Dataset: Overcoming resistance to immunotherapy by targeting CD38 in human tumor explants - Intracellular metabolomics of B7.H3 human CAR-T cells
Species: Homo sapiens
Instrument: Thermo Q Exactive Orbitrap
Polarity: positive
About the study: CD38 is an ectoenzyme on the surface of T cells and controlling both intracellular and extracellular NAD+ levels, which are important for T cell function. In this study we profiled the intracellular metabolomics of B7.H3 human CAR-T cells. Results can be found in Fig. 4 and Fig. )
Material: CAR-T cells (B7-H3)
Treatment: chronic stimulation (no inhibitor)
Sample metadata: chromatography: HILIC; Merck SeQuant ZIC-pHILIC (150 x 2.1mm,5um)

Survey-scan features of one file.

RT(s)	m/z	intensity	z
528	215.066	1.6e6	-
528	74.060	9.1e5	-
528	167.091	5.4e5	-
528	310.113	5.1e5	-
528	124.073	4.9e5	-
528	466.059	4.4e5	-
528	167.045	3.5e5	-
528	337.051	3.0e5	-
529	110.071	2.1e6	-
529	244.093	2.0e6	-
529	518.039	2.0e6	-
529	388.081	1.8e6	-
529	422.051	1.7e6	-
529	164.091	1.4e6	-
529	550.134	1.1e6	-
529	412.118	1.1e6	-
529	445.164	9.6e5	-
529	430.176	8.9e5	-
529	457.140	7.9e5	-
529	387.084	7.8e5	-
529	458.123	6.3e5	-
529	421.054	4.8e5	-
529	197.056	4.7e5	-
529	112.112	4.7e5	-
529	292.156	3.4e5	-
529	404.131	2.6e5	-
530	305.084	1.9e6	2
530	344.074	1.7e6	-
530	258.084	1.6e6	-
530	414.065	1.3e6	-
530	98.984	1.0e6	-
530	304.587	1.0e6	-
530	211.119	8.5e5	-
530	266.097	6.0e5	-
530	343.077	5.0e5	-
530	390.165	4.8e5	-
532	109.076	2.1e6	-
532	262.604	1.5e6	-
532	104.112	1.2e6	-
532	274.212	7.1e5	-
532	469.198	7.0e5	-
532	185.102	5.8e5	-
532	255.059	5.7e5	-
532	129.102	3.8e5	-
532	140.011	2.6e5	-
533	255.109	2.4e6	-
533	227.066	2.1e6	-
533	366.133	1.9e6	-
533	384.066	1.5e6	-
533	537.196	1.3e6	-
533	389.180	1.3e6	-
533	523.200	1.0e6	-
533	104.135	7.4e5	-
533	698.265	7.2e5	-
533	71.073	6.8e5	-
533	117.076	6.8e5	-
533	182.085	6.1e5	-
533	71.072	4.0e5	-
534	104.103	1.7e6	-
534	98.984	1.5e6	-
534	240.100	9.7e5	-
534	114.066	7.0e5	-
534	221.019	6.8e5	-
534	126.103	6.0e5	-
534	104.136	5.3e5	-
534	175.073	5.1e5	-
534	166.027	3.2e5	-
535	258.224	2.1e6	-
535	135.096	8.3e5	-
535	294.109	7.3e5	-
536	105.104	9.0e5	-
536	290.135	7.4e5	-
536	114.055	6.1e5	-
536	91.735	2.7e5	-
537	258.133	2.2e6	-
537	118.066	7.5e5	-
537	133.074	7.2e5	-
537	166.063	4.8e5	-
537	440.130	3.5e5	-
539	431.148	9.2e5	-
539	318.078	8.0e5	-
539	468.122	7.5e5	-
539	536.118	4.1e5	-
539	278.141	4.0e5	-
539	144.048	2.8e5	-
540	296.098	2.0e6	-
541	237.108	1.6e6	1
541	86.060	1.3e6	-
541	293.011	8.1e5	-
541	303.082	7.5e5	-
541	404.131	4.9e5	-
541	399.049	4.6e5	-
541	165.080	4.5e5	-
542	212.103	1.4e6	-
542	288.056	8.6e5	-
542	345.057	8.2e5	-
542	309.129	7.5e5	-
542	358.115	6.3e5	-
542	332.145	4.9e5	-
542	256.104	4.0e5	-
542	152.118	4.0e5	-
543	211.019	1.8e6	-
543	217.130	6.6e5	-
543	258.003	6.5e5	-
543	217.082	5.5e5	-
543	226.993	4.5e5	-
543	244.082	4.2e5	-
543	314.993	4.0e5	-
543	278.125	3.3e5	-
543	172.108	3.2e5	-
543	254.125	2.9e5	-
543	202.071	2.6e5	-
543	248.077	2.6e5	-
544	430.110	1.3e6	1
545	265.112	2.1e6	-
545	247.093	1.6e6	-
545	155.045	1.5e6	-
545	190.108	1.3e6	-
545	185.092	1.3e6	-
545	188.103	9.6e5	-
545	229.130	9.0e5	-
545	119.045	8.1e5	-
545	172.116	4.6e5	-
545	386.120	4.4e5	-
545	280.102	4.3e5	-
545	207.124	3.4e5	-
545	346.125	3.3e5	-
545	385.136	3.0e5	-
545	162.076	2.8e5	-
545	320.109	2.7e5	-
547	201.135	1.5e6	1
547	179.082	7.6e5	-
547	122.072	7.1e5	-
547	259.093	5.3e5	-
547	194.103	5.0e5	-
547	141.066	4.9e5	-
547	262.092	3.7e5	-
547	183.077	3.1e5	-
547	276.119	2.8e5	-
547	297.057	2.8e5	-
547	307.027	2.7e5	-
547	192.087	2.7e5	-
548	216.098	3.5e5	-
549	435.159	7.7e5	-
549	165.095	4.3e5	-
549	218.114	3.3e5	-
549	170.093	2.9e5	-
549	214.033	2.6e5	-
550	323.095	1.7e6	1
550	140.082	7.8e5	-
550	165.096	4.3e5	-
550	248.035	4.0e5	-
550	301.114	3.3e5	-
551	345.077	4.6e5	-
551	316.114	3.9e5	-
551	426.048	3.5e5	-
552	224.082	6.3e5	-
552	220.075	5.8e5	-
552	229.118	4.6e5	-
552	74.060	4.0e5	-
552	370.053	3.7e5	-
552	233.113	2.9e5	-
554	214.119	2.5e6	1
554	147.070	8.9e5	-
554	130.044	7.6e5	-
554	242.285	5.2e5	-
554	130.043	3.8e5	-
554	266.161	3.1e5	-
554	215.103	3.0e5	-
554	240.143	2.8e5	-
554	126.066	2.8e5	-
554	313.176	2.8e5	-
554	97.991	2.7e5	-
555	168.113	5.1e5	-
555	147.124	3.1e5	-
555	147.089	3.0e5	-
555	128.082	2.7e5	-
556	228.098	2.3e6	1
556	147.083	1.3e6	-
556	130.054	9.4e5	-
556	111.056	5.7e5	-
556	191.041	5.3e5	-
556	225.054	3.7e5	-
556	428.037	3.2e5	-
557	110.027	2.4e6	-
557	173.056	1.1e6	-
557	686.099	4.0e5	-
557	202.119	3.8e5	-
557	90.092	3.8e5	-
557	151.048	3.7e5	-
557	185.033	3.3e5	-
558	332.562	2.4e6	2
558	101.071	2.2e6	-
558	148.074	1.5e6	-
558	232.082	1.0e6	1
558	153.066	9.3e5	-
558	291.082	4.7e5	-
558	315.154	4.1e5	-
558	314.135	3.9e5	-
558	250.106	3.7e5	-
